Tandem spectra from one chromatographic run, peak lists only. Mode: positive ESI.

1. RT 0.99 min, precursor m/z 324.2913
Dominant, > 33 % | 247.249 265.254 285.284
Intermediate, 8–33 % | 107.087 123.119 125.097 129.097 139.117 154.133 156.107 167.147 171.142 209.195 227.200 248.252 255.044 266.264 267.272 283.267 284.036 284.270 286.286

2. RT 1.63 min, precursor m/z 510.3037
Dominant, > 33 % | 102.952 152.999 156.978 160.001 165.035 184.988 227.040 230.881 245.026 245.050 246.054 270.073 325.961 337.180 339.238 355.196 402.132 485.165 493.325 507.288 508.312 510.303

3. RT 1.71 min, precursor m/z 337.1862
Dominant, > 33 % | 337.190
Intermediate, 8–33 % | 335.176
Minor, ≤ 8 % | 130.971 149.029 164.024 185.015 189.012 192.134 203.025 238.976 251.135 253.090 271.105 297.007 300.024 308.240 311.918 321.217 325.236 326.989 333.168 335.228

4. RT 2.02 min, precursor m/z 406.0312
Dominant, > 33 % | 346.991 383.018 401.026
Intermediate, 8–33 % | 174.973 207.072 272.945 290.951 309.047 347.998 364.269 365.007 366.007 366.987 384.029 388.033 388.970 394.956 398.990 399.998 403.030 403.992 406.029

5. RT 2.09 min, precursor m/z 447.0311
Dominant, > 33 % | 403.993 422.006 424.008
Intermediate, 8–33 % | 404.997 405.998 407.989 423.011 425.011 426.002 426.999
Minor, ≤ 8 % | 268.994 287.002 344.675 362.967 365.004 380.979 388.022 394.951 398.991 401.049 407.001 442.018

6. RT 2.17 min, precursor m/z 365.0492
Dominant, > 33 % | 309.047
Intermediate, 8–33 % | 230.999
Minor, ≤ 8 % | 105.037 151.041 156.092 195.126 198.102 218.919 229.092 232.073 243.065 243.813 267.275 308.886 310.053 315.964 363.260

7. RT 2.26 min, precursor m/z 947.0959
Dominant, > 33 % | 331.030
Intermediate, 8–33 % | 332.033 333.034 349.044 639.072 640.068 641.046
Minor, ≤ 8 % | 105.035 106.039 229.086 331.142 331.761 332.073 350.055 350.979 511.135 537.987 626.007 642.046 643.235 659.076 853.079

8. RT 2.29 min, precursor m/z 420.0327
Dominant, > 33 % | 397.020 415.030
Intermediate, 8–33 % | 114.092 125.138 149.030 183.045 213.269 221.138 245.010 267.314 287.007 351.001 379.012 382.009 390.053 397.252 397.976 398.035 398.065 401.432 413.003 416.036

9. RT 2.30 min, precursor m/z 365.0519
Dominant, > 33 % | 231.001 309.048
Intermediate, 8–33 % | 365.054
Minor, ≤ 8 % | 83.919 105.037 130.823 139.114 141.144 189.214 197.059 198.977 211.044 223.933 231.050 251.744 274.775 285.111 289.354 291.034 310.051 325.347 363.173

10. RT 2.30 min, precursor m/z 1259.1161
Dominant, > 33 % | 641.042 642.049
Intermediate, 8–33 % | 643.035 949.104
Minor, ≤ 8 % | 121.018 276.737 299.064 491.445 512.152 548.968 549.103 561.068 579.117 638.120 639.029 646.074 660.074 661.063 732.871 949.066 950.115 952.403

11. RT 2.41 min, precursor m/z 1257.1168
Dominant, > 33 % | 641.043 642.044 643.048
Intermediate, 8–33 % | 229.086 230.996 309.070 331.041 496.148 544.053 625.026 628.937 642.227 643.447 643.821 644.027 659.052 660.054 661.033 948.055 948.110 950.076 951.085

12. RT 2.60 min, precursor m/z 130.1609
Dominant, > 33 % | 130.162
Intermediate, 8–33 % | 103.039 115.964
Minor, ≤ 8 % | 116.872 128.086

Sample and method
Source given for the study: Homo sapiens
Mass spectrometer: maXis
Study: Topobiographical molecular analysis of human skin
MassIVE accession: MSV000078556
